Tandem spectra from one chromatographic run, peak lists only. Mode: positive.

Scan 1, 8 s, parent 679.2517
337.1050 50.9;
338.1101 8.6;
365.1364 100.0;
366.1404 19.9;
367.1402 2.2

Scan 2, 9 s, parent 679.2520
337.1057 60.9;
338.1092 11.2;
339.1124 2.9;
365.1357 100.0;
366.1385 24.6;
367.1410 2.9

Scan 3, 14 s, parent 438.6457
96.0447 3.7;
97.0279 5.0;
119.0190 3.9;
126.0552 16.3;
127.0388 3.9;
138.0550 100.0;
139.0582 8.2;
143.0193 10.7;
144.0658 22.2;
161.0297 15.9;
162.0302 3.6;
168.0659 31.8;
169.0352 7.4;
173.0299 8.5;
185.0300 9.6;
186.0766 24.8;
187.0453 17.6;
197.0303 8.3;
203.0401 13.3;
204.0870 27.8;
215.0406 6.9;
227.0428 4.1;
244.0666 5.0;
245.0508 53.6;
246.0533 11.9;
247.0502 7.2;
262.0772 5.0;
263.0613 48.4;
264.0637 11.4;
265.0603 6.2;
286.0766 7.2;
305.0722 17.7;
306.0739 3.6;
365.0909 3.6;
366.1404 10.8;
383.1035 6.0

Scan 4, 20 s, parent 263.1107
98.9770 2.5;
104.1063 4.5;
119.0006 2.7;
132.0767 11.3;
192.9981 2.8;
263.1103 100.0

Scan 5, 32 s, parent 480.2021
120.0811 100.0;
121.0841 7.6;
131.0492 2.8;
149.0593 11.0;
166.0869 84.5;
167.0903 9.2;
337.1076 4.0;
407.0614 2.7

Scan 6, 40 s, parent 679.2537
337.1057 46.7;
338.1085 10.4;
365.1373 100.0;
366.1411 22.0;
367.1443 2.8

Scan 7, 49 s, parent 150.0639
77.0382 20.2;
95.0495 36.4;
96.0540 3.4;
105.0353 100.0;
106.0386 6.7

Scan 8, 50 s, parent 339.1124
105.0333 26.2;
130.0849 4.2;
150.0650 3.6;
163.0765 19.4;
183.0327 3.5;
191.0190 6.0;
194.0806 4.2;
337.1042 100.0;
339.1101 6.6

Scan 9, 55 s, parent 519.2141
144.0822 3.3;
146.0609 11.7;
159.0924 5.8;
188.0715 100.0;
189.0740 13.5;
205.0979 25.8;
206.1006 3.5;
337.1045 17.5;
338.1105 2.9

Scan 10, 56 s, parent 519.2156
144.0804 2.6;
146.0615 12.1;
159.0926 4.1;
188.0711 100.0;
189.0751 11.0;
205.0989 23.6;
206.1000 2.6;
337.1051 12.0;
338.1097 3.7

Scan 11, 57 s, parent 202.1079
91.0543 7.2;
115.0551 20.2;
117.0579 16.6;
118.0650 100.0;
130.0658 20.2;
132.0810 32.4;
142.0654 28.7;
143.0728 47.1;
144.0814 47.5;
146.0606 93.0;
155.0600 3.8;
159.0926 16.2;
160.0773 4.6;
170.0601 16.7;
188.0708 13.6

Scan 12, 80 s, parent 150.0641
77.0388 21.4;
95.0492 34.1;
96.0520 3.5;
105.0350 100.0;
106.0366 7.4;
150.0659 2.1

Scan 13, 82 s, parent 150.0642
77.0389 18.5;
95.0489 29.9;
96.0516 2.9;
105.0352 100.0;
106.0393 9.5;
122.0193 2.3;
150.0638 2.9

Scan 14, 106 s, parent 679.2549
337.1073 57.0;
338.1098 10.6;
365.1385 100.0;
366.1413 21.2;
367.1472 4.6;
391.0912 2.4

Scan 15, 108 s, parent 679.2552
337.1072 50.6;
338.1104 9.9;
365.1389 100.0;
366.1403 18.0;
367.1423 2.8

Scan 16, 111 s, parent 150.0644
77.0389 19.1;
95.0500 32.7;
96.0528 4.0;
105.0356 100.0;
106.0389 11.7

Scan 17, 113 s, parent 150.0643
77.0385 26.5;
95.0499 33.8;
105.0358 100.0;
106.0387 7.6;
150.0677 2.9

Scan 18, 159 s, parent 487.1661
105.0360 3.5;
209.0802 40.2;
210.0829 4.9;
211.0994 2.4;
215.0257 3.1;
243.0531 3.0;
261.0660 5.8;
281.1392 3.7;
283.1524 2.3;
285.0645 3.7;
299.1435 2.6;
301.0761 100.0;
302.0775 17.6;
303.0708 3.9;
485.2086 2.3

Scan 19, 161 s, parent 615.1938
301.0750 11.8;
337.1078 100.0;
338.1109 21.6;
339.1127 3.8

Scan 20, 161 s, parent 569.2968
86.0983 3.1;
132.1004 2.4;
164.1083 12.2;
165.1131 2.5;
186.1173 2.3;
196.1362 17.4;
197.1394 4.1;
210.1146 9.8;
212.1288 2.8;
229.1688 4.0;
230.1389 7.8;
243.0573 2.7;
245.1878 9.5;
246.1968 2.1;
253.1486 2.3;
255.1205 2.6;
261.0651 4.7;
277.1937 3.3;
301.0750 2.3;
323.1208 2.1;
323.1997 100.0;
324.2018 19.7;
325.2106 3.6;
335.1991 3.0;
337.1071 12.0;
338.1216 2.3;
353.2098 19.2;
354.2134 4.9;
365.1379 4.8;
371.2224 15.5;
372.2225 5.2;
389.2317 15.9;
392.1953 2.5;
533.2776 6.9;
551.2888 3.5;
567.1833 2.8

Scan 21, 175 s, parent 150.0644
77.0398 27.6;
78.0431 4.5;
95.0500 31.3;
105.0361 100.0;
106.0379 9.3;
150.0605 3.5

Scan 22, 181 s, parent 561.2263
213.0445 8.5;
231.0563 40.4;
232.0591 3.6;
249.0679 79.4;
250.0720 7.7;
267.0801 2.1;
277.0685 2.1;
305.0927 2.1;
337.1077 39.2;
338.1120 5.8;
387.1362 100.0;
388.1411 13.5;
389.1450 3.2;
405.1441 4.7;
527.1635 5.8

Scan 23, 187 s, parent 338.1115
105.0343 31.0;
144.1022 79.3;
167.0718 29.2;
181.0525 25.6;
187.0779 22.9;
205.0924 21.3;
249.1151 79.0;
323.1860 23.2;
338.1108 100.0

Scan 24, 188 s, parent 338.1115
98.9783 12.8;
144.1023 33.1;
163.0781 18.0;
167.0221 18.3;
181.0501 27.8;
203.0751 14.0;
215.0279 21.3;
229.0420 11.9;
249.1151 14.3;
338.1097 100.0

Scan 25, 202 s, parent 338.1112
86.0973 25.1;
87.0990 3.0;
105.0349 3.3;
120.0547 2.1;
120.0819 100.0;
121.0855 6.9;
131.0032 2.2;
149.0613 2.8;
151.0096 2.0;
167.0711 2.5;
179.0049 2.3;
215.0269 3.4;
223.1114 10.7;
224.1172 2.9;
233.1684 7.1;
243.0948 2.5;
245.0746 2.5;
261.1052 2.4;
271.0854 3.7;
338.1121 11.9

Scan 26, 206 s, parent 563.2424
227.0621 3.2;
245.0726 12.4;
247.0963 2.8;
263.0830 23.3;
264.0857 2.9;
281.0945 2.1;
301.0992 34.6;
302.1026 4.6;
319.1096 100.0;
320.1133 14.5;
321.1142 2.4;
563.2432 6.4

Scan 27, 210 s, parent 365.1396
105.0330 15.6;
149.0614 16.4;
186.0763 8.2;
227.0627 9.4;
245.0728 20.3;
247.0826 19.7;
263.0812 50.5;
267.0640 10.1;
307.1115 8.0;
363.1410 7.9;
363.1853 14.2;
365.1424 100.0

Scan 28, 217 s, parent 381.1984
89.0609 14.2;
98.9791 5.4;
107.0510 15.0;
133.0873 15.0;
135.0812 4.8;
158.9979 6.1;
161.0690 5.5;
163.0302 4.7;
167.0697 4.7;
174.0771 8.0;
177.0072 6.4;
181.0471 3.8;
205.0886 4.2;
207.0557 8.6;
215.0232 4.2;
218.0972 5.8;
225.1134 8.3;
233.0711 10.6;
240.1149 10.7;
251.0849 17.2;
262.1328 5.4;
267.1227 4.0;
268.1064 5.0;
277.0982 10.3;
291.0913 7.0;
321.1308 8.7;
359.1868 10.1;
359.6841 4.2;
363.1830 5.7;
365.1480 6.5;
379.1750 8.3;
379.2128 6.9;
381.2003 100.0

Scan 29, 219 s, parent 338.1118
79.0557 17.9;
105.0325 20.7;
111.0467 25.6;
130.0461 12.4;
135.1204 12.4;
149.0156 16.3;
149.0601 17.4;
163.1153 27.4;
169.0211 16.0;
170.0619 17.3;
181.0876 13.0;
181.1229 32.7;
191.1073 28.3;
197.0147 14.0;
209.1166 12.4;
215.0212 13.0;
247.0920 13.3;
249.1505 15.1;
272.2023 13.3;
283.1572 24.6;
285.0606 13.3;
318.2125 44.8;
336.2177 45.4;
338.1115 100.0

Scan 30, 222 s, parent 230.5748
77.0396 10.5;
95.0497 11.1;
100.9917 2.9;
105.0347 96.8;
106.0388 9.4;
117.0024 2.4;
119.0036 3.1;
145.0183 3.5;
149.0613 46.4;
150.0659 5.6;
160.9935 16.8;
163.0299 7.2;
179.0037 37.5;
180.0081 2.8;
181.0417 4.2;
197.0147 70.4;
198.0182 4.8;
215.0255 100.0;
216.0291 9.4;
219.0189 2.4

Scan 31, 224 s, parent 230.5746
77.0397 8.8;
95.0500 12.6;
100.9927 2.2;
105.0351 100.0;
106.0387 11.9;
117.0022 3.9;
119.0026 3.0;
137.0120 3.7;
145.0208 3.9;
149.0614 47.2;
150.0637 6.3;
160.9929 14.3;
163.0296 4.2;
179.0044 35.6;
180.0075 3.5;
181.0407 2.3;
184.0050 2.2;
197.0147 59.1;
198.0172 7.1;
215.0253 94.6;
216.0288 7.4

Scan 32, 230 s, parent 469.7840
89.0606 58.4;
105.0345 11.7;
131.0870 11.2;
133.0871 100.0;
134.0906 11.0;
144.0802 30.5;
155.0989 11.1;
166.0954 14.6;
177.1127 39.6;
179.0027 9.1;
213.1175 9.1;
215.0219 13.4;
218.1026 10.0;
221.1414 17.4;
240.1198 15.7;
251.0841 23.9;
261.1091 19.0;
262.1128 9.9;
267.1242 10.2;
275.0842 11.3;
285.0610 9.7;
285.0837 9.8;
285.1542 9.1;
321.1186 10.5;
344.1724 32.0;
447.2427 18.8;
447.7460 13.1;
449.2502 13.8;
451.2739 11.4;
467.1892 15.7;
467.2720 48.9;
468.2631 22.4

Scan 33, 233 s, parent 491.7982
89.0608 53.7;
105.0351 28.5;
133.0876 100.0;
149.0603 29.9;
166.0923 13.0;
177.1157 30.0;
221.1415 16.4;
277.0983 16.9;
279.1089 14.8;
285.0660 13.4;
303.1186 15.6;
303.1469 25.3;
311.0820 15.9;
385.0563 38.9;
489.2761 36.4;
490.2697 13.4

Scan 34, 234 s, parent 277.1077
91.0574 4.2;
93.0713 4.6;
105.0335 9.3;
115.0579 4.8;
121.0982 4.3;
123.0813 4.7;
147.0864 3.8;
177.1199 7.6;
197.0113 5.4;
199.0714 4.4;
211.0784 19.5;
225.0944 6.0;
232.1707 5.3;
277.1091 100.0

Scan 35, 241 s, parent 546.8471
89.0604 5.3;
133.0886 7.1;
177.1138 2.2;
233.0809 12.6;
234.0842 2.0;
335.2404 2.3;
337.1078 100.0;
338.1112 18.6;
339.1133 4.6;
365.1412 4.0;
460.2558 2.7;
478.2697 3.3

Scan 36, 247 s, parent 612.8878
89.0615 6.1;
102.0695 3.2;
105.0386 3.2;
133.0886 9.6;
144.0798 3.5;
149.0607 4.6;
157.1064 6.2;
177.1138 5.0;
221.1413 3.2;
281.1545 4.5;
297.1224 4.0;
297.1695 3.2;
299.1509 21.5;
301.0913 2.6;
303.1248 5.8;
315.1100 3.5;
337.1088 17.7;
365.1378 2.6;
385.1865 2.8;
387.1110 3.7;
403.2050 3.9;
521.2711 2.6;
611.2657 2.9;
611.3667 100.0

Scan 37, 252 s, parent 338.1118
95.0499 34.7;
105.0363 38.8;
123.0839 29.2;
147.1155 37.1;
161.0996 33.3;
215.0259 100.0;
221.1158 26.1;
277.1022 27.1;
303.1189 43.3;
335.1877 26.4;
336.1887 70.4;
338.1135 94.5

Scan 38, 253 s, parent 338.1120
95.0505 24.8;
95.0850 25.1;
105.0354 44.0;
119.0874 22.2;
149.0983 23.0;
165.0904 33.2;
215.0239 39.4;
219.1170 25.1;
221.1172 30.0;
223.1411 22.2;
247.0857 36.4;
336.1917 40.8;
338.1130 100.0

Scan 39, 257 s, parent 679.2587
335.1868 5.1;
337.1082 57.9;
338.1111 12.1;
339.1119 2.8;
363.1795 2.6;
365.1397 100.0;
365.1983 4.8;
366.1432 23.3;
367.1479 3.3;
367.1764 2.5;
367.2101 2.3;
391.0911 2.1

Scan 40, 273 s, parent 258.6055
77.0399 3.6;
95.0497 5.9;
105.0340 100.0;
106.0367 12.8;
131.0010 2.7;
133.0186 3.9;
149.0138 2.5;
151.0275 2.0;
160.9922 4.8;
163.0770 45.4;
164.0793 6.4;
179.0024 12.7;
191.0614 2.6;
193.0205 2.1;
197.0134 23.3;
211.0345 2.2;
215.0231 35.5;
216.0298 3.2;
233.0375 3.3

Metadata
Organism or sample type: Homo sapiens
Mass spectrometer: maXis
Preparation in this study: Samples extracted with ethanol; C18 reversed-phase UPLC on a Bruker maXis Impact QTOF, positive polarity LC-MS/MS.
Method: C18 RP-UPLC maXis Impact positive mode
Material: feces
Clinical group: healthy late preterm infant
